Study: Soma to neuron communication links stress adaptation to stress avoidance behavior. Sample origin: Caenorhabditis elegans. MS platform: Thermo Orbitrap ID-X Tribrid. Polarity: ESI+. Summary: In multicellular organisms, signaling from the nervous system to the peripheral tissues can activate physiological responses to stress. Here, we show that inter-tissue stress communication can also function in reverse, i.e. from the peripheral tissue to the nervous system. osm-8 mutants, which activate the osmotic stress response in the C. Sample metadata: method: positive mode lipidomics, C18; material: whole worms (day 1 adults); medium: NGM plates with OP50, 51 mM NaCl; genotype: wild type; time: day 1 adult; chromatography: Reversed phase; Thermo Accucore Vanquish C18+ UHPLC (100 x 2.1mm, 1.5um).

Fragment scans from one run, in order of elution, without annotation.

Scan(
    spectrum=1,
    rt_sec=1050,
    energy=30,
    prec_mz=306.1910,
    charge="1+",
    ms2=[(62.851, 91), (113.059, 100), (118.922, 79)]
)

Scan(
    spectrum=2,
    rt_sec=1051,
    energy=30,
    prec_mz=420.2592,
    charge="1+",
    ms2=[(59.060, 62), (97.065, 100), (99.044, 54), (125.101, 55), (176.831, 55)]
)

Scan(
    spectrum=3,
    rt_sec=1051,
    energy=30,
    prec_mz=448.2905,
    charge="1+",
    ms2=[(59.060, 24), (88.112, 100), (260.828, 13), (295.182, 12)]
)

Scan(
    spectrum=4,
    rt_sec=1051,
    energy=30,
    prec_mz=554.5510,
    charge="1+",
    ms2=[(88.112, 100), (109.101, 84), (140.884, 75), (342.699, 76)]
)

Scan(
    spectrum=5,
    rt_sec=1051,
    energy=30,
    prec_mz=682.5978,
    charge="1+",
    ms2=[(82.429, 99), (88.112, 91), (141.482, 97), (204.354, 87), (229.541, 100), (236.942, 99)]
)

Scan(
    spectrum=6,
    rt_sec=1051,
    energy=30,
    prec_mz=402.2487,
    ms2=[(74.200, 27), (80.431, 31), (88.112, 100), (88.600, 29), (102.128, 54), (204.326, 29), (208.292, 26)]
)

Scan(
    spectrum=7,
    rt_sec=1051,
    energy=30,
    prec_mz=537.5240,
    ms2=[(59.060, 100), (76.005, 79), (201.780, 78), (217.943, 77), (247.272, 79), (347.908, 91)]
)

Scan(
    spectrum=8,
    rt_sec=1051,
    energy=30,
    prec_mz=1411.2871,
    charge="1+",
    ms2=[(287.581, 84), (795.428, 97), (979.957, 100)]
)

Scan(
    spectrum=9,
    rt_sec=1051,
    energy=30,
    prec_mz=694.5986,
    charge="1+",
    ms2=[(88.112, 98), (154.076, 88), (271.788, 100), (272.155, 86)]
)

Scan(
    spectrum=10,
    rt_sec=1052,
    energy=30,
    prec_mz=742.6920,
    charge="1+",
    ms2=[(83.085, 47), (83.105, 47), (113.059, 100), (131.085, 47), (159.102, 48), (423.350, 52)]
)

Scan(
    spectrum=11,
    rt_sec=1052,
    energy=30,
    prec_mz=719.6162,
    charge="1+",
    ms2=[(79.958, 6), (260.114, 3), (264.239, 3), (421.330, 10), (422.335, 14), (600.510, 6), (719.615, 100)]
)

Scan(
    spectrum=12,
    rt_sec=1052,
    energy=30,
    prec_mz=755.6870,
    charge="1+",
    ms2=[(95.184, 83), (248.353, 100), (389.837, 94)]
)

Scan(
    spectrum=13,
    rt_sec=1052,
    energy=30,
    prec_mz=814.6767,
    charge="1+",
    ms2=[(95.085, 20), (184.073, 70), (238.254, 24), (250.253, 100), (268.262, 23), (365.138, 12), (536.576, 13), (616.608, 31), (672.777, 12), (794.088, 13)]
)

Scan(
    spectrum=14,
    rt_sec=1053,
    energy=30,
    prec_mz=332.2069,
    ms2=[(67.243, 55), (88.112, 100), (154.874, 62), (285.922, 58), (302.580, 54)]
)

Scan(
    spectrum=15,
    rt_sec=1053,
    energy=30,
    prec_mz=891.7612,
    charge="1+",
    ms2=[(184.074, 100), (243.871, 44), (250.182, 40), (252.060, 50), (268.263, 59), (641.134, 45), (666.643, 92), (715.564, 52)]
)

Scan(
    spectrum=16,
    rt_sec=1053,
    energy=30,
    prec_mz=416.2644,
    ms2=[(68.975, 22), (77.854, 24), (88.112, 100)]
)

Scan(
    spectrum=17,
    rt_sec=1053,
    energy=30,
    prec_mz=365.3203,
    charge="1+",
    ms2=[(73.801, 39), (82.286, 36), (92.376, 39), (112.808, 37), (119.356, 36), (157.101, 46), (247.744, 38), (365.320, 100)]
)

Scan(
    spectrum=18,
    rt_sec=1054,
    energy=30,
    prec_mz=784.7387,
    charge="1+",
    ms2=[(88.112, 84), (115.147, 27), (130.848, 31), (184.074, 100)]
)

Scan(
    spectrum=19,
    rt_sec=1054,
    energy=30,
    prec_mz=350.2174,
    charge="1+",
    ms2=[(59.817, 91), (61.769, 86), (73.074, 100), (171.232, 94), (332.095, 89)]
)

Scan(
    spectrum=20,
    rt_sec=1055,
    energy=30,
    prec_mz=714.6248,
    ms2=[(113.060, 100), (235.828, 45), (301.303, 40), (396.157, 50)]
)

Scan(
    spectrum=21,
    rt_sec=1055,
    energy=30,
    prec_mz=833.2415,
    ms2=[(149.045, 21), (184.073, 100), (185.077, 17), (221.084, 23), (225.043, 13), (239.095, 18), (281.051, 14), (285.009, 15), (299.062, 30), (300.062, 12), (355.070, 52), (356.070, 32), (359.028, 14), (360.028, 8)]
)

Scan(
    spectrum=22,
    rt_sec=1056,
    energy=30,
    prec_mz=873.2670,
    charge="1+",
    ms2=[(100.938, 93), (217.896, 100), (226.859, 98), (788.780, 97)]
)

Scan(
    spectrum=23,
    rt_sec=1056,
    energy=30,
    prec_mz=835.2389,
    ms2=[(149.045, 56), (184.073, 80), (221.084, 59), (225.042, 34), (239.095, 54), (281.051, 34), (285.009, 38), (299.062, 63), (300.062, 49), (301.059, 51), (355.070, 100), (356.071, 86), (357.068, 96), (358.069, 49)]
)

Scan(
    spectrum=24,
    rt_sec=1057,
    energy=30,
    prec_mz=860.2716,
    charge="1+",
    ms2=[(184.073, 100), (240.990, 30), (293.332, 31), (659.214, 35)]
)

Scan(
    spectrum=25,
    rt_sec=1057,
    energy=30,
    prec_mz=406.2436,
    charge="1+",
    ms2=[(61.918, 41), (88.112, 100), (106.534, 52)]
)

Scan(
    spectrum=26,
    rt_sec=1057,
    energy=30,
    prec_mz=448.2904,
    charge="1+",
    ms2=[(50.057, 11), (88.112, 100), (102.127, 14), (318.274, 12), (440.323, 11)]
)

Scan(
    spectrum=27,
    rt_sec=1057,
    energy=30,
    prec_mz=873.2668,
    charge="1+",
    ms2=[(184.074, 100), (185.234, 85), (452.437, 91), (564.974, 95)]
)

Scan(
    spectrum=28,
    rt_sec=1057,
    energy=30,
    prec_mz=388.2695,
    ms2=[(55.772, 12), (59.425, 14), (63.907, 12), (79.541, 12), (88.112, 100), (108.188, 13), (165.970, 11)]
)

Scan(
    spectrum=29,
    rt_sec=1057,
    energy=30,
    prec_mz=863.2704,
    ms2=[(184.073, 100)]
)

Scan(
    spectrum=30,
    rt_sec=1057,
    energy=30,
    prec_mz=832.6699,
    ms2=[(149.045, 29), (167.055, 11), (184.073, 100), (185.077, 17), (221.084, 29), (225.043, 16), (239.095, 26), (281.051, 21), (285.009, 24), (299.062, 45), (355.070, 84), (356.070, 21), (359.028, 20), (415.036, 16)]
)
